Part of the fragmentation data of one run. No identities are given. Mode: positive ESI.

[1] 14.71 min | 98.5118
big peaks [over 50%]: [87.0033 96.0093]
mid-size peaks [15 to 50%]: [86.0060 90.9479 97.0061]
small peaks [up to 15%]: [77.9974 85.9877 87.0775 88.0017 91.0062 95.0107 96.0585]

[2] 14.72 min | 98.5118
big peaks [over 50%]: [87.0037 96.0085]
small peaks [up to 15%]: [77.9985 78.0968 86.0054 88.0028 88.0224 88.9514 89.9639 90.0096 90.9504 95.0105 97.0071]

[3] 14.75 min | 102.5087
big peaks [over 50%]: [88.0238]
mid-size peaks [15 to 50%]: [79.0169 91.0011]
small peaks [up to 15%]: [84.9625 89.0401 89.9996 91.0209 92.9458 97.0070 97.0275 97.0516 99.0055 100.0074 100.0311]

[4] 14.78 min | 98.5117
big peaks [over 50%]: [87.0037 96.0081]
small peaks [up to 15%]: [77.9973 86.0019 88.0234 89.9656 90.9475 93.1237 94.9415 95.0109 97.0041]

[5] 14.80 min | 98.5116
big peaks [over 50%]: [87.0037 96.0093]
small peaks [up to 15%]: [77.9989 86.0056 87.9629 87.9966 88.9597 90.0069 92.9484 95.0102 95.9882]

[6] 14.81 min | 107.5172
big peaks [over 50%]: [86.0053]
mid-size peaks [15 to 50%]: [88.9332 95.0104 96.0078 98.9486 104.0106]

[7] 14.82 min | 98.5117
big peaks [over 50%]: [87.0040 96.0085]
small peaks [up to 15%]: [77.9989 86.0059 87.0516 88.0047 88.0267 89.9650 90.9473 91.0102 95.0118 96.9976 97.0097]

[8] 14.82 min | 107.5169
big peaks [over 50%]: [86.0068]
mid-size peaks [15 to 50%]: [76.9999 88.9314 95.0169]
small peaks [up to 15%]: [80.9315 85.0057 88.9495 97.9392 98.9478]

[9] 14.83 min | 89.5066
big peaks [over 50%]: [87.0036]
small peaks [up to 15%]: [77.9981 79.0200 81.9384 86.0058]

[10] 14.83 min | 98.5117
big peaks [over 50%]: [87.0036 96.0091]
mid-size peaks [15 to 50%]: [77.9973]
small peaks [up to 15%]: [78.9960 82.9984 86.0058 88.0030 88.0176 89.9494 90.9476 92.8993 95.0103 97.0096]

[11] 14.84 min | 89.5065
big peaks [over 50%]: [87.0036]
small peaks [up to 15%]: [77.9984 86.0065 88.0057]

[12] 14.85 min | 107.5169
big peaks [over 50%]: [86.0045]
mid-size peaks [15 to 50%]: [87.0043 90.9480 95.0098 97.9489 102.9890 105.0139]

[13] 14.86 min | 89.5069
big peaks [over 50%]: [87.0037]
mid-size peaks [15 to 50%]: [77.9987]
small peaks [up to 15%]: [78.0642 82.9985 86.0053 86.9630 88.0020]

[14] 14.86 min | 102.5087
big peaks [over 50%]: [79.0179 88.0221]
mid-size peaks [15 to 50%]: [97.0279]
small peaks [up to 15%]: [74.9330 80.9331 85.0055 85.0308 88.9284 89.0271 90.0022 91.0029]

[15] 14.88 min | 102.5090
big peaks [over 50%]: [88.0235]
mid-size peaks [15 to 50%]: [79.0201]
small peaks [up to 15%]: [81.0165 81.9963 97.0265]

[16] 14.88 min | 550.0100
big peaks [over 50%]: [526.9888]
mid-size peaks [15 to 50%]: [133.9695]
small peaks [up to 15%]: [95.0114 115.9557 229.9372 500.7289 525.9954 527.0454 527.4997 527.9683 528.0034 529.4875 530.9738 538.4926]

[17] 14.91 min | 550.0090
big peaks [over 50%]: [526.9918]
mid-size peaks [15 to 50%]: [115.9583 133.9707 527.4984]
small peaks [up to 15%]: [110.9589 113.9648 134.9713 185.9488 246.9209 247.9389 321.9317 525.9935 528.0009 545.9607]

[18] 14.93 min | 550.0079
big peaks [over 50%]: [526.9941]
mid-size peaks [15 to 50%]: [115.9591 133.9713]
small peaks [up to 15%]: [95.0114 218.9853 247.9343 259.9400 341.9400 460.8214 470.9927 516.9833 526.4909 527.4886 538.5066]

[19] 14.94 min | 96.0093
big peaks [over 50%]: [87.0040]
mid-size peaks [15 to 50%]: [78.0001 96.0078]
small peaks [up to 15%]: [77.0023 86.0045 88.0044 89.0028 89.9388 91.9985]

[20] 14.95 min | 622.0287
big peaks [over 50%]: [622.0250]
mid-size peaks [15 to 50%]: [266.9258 393.9825]
small peaks [up to 15%]: [125.9886 183.9567 232.9448 245.9416 246.9238 248.8767 248.9193 268.9514 331.0122 336.9504 405.8829]

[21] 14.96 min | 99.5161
big peaks [over 50%]: [87.0041]
mid-size peaks [15 to 50%]: [96.0095]
small peaks [up to 15%]: [77.0026 77.9994 85.0291 86.0069 87.0787 88.0057 89.9374 89.9642 90.9482 95.0201 97.9548 98.0081]

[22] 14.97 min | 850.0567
big peaks [over 50%]: [807.9990 850.0461]
mid-size peaks [15 to 50%]: [809.0046]
small peaks [up to 15%]: [563.9824 566.6590 603.1592 712.9041 723.6568 748.8485 756.3404 807.8801 808.8395 810.8978 847.5513]

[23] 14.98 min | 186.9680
big peaks [over 50%]: [105.9339 163.9409 181.9528]
mid-size peaks [15 to 50%]: [118.9417 128.9488 141.9563 164.9433]
small peaks [up to 15%]: [100.9307 114.0155 121.9677 136.9494 145.9308 146.9633 148.9878]

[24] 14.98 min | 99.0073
big peaks [over 50%]: [87.0044]
mid-size peaks [15 to 50%]: [90.9474]
small peaks [up to 15%]: [77.9976 81.9136 86.0043 89.9409 94.9482 95.0103 96.0089 97.0057 97.0658]

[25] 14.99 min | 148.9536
big peaks [over 50%]: [123.9633]
mid-size peaks [15 to 50%]: [117.9639 133.9581]
small peaks [up to 15%]: [105.9432 124.9670 126.9413 130.9713 146.9591]

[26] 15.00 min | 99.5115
big peaks [over 50%]: [87.0034]
mid-size peaks [15 to 50%]: [77.9984 86.0078 90.9488 96.0094]
small peaks [up to 15%]: [81.9374 91.0009]

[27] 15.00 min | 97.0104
big peaks [over 50%]: [87.0040]
small peaks [up to 15%]: [76.9565 76.9963 77.9984 86.0059 90.9354 90.9519 91.9381]

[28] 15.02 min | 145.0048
big peaks [over 50%]: [121.9655]
mid-size peaks [15 to 50%]: [123.9644 131.9609]
small peaks [up to 15%]: [83.9292 84.9599 100.9406 102.0295 103.9562 105.9329 113.9559 122.9686 123.0012 132.9600 133.9599]

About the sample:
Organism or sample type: Citrus sinensis
Mass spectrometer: maXis 4G
Preparation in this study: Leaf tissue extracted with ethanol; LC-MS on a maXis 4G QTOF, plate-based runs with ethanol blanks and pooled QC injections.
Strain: Valencia orange
Material: leaf
Extract: ethanol
Study: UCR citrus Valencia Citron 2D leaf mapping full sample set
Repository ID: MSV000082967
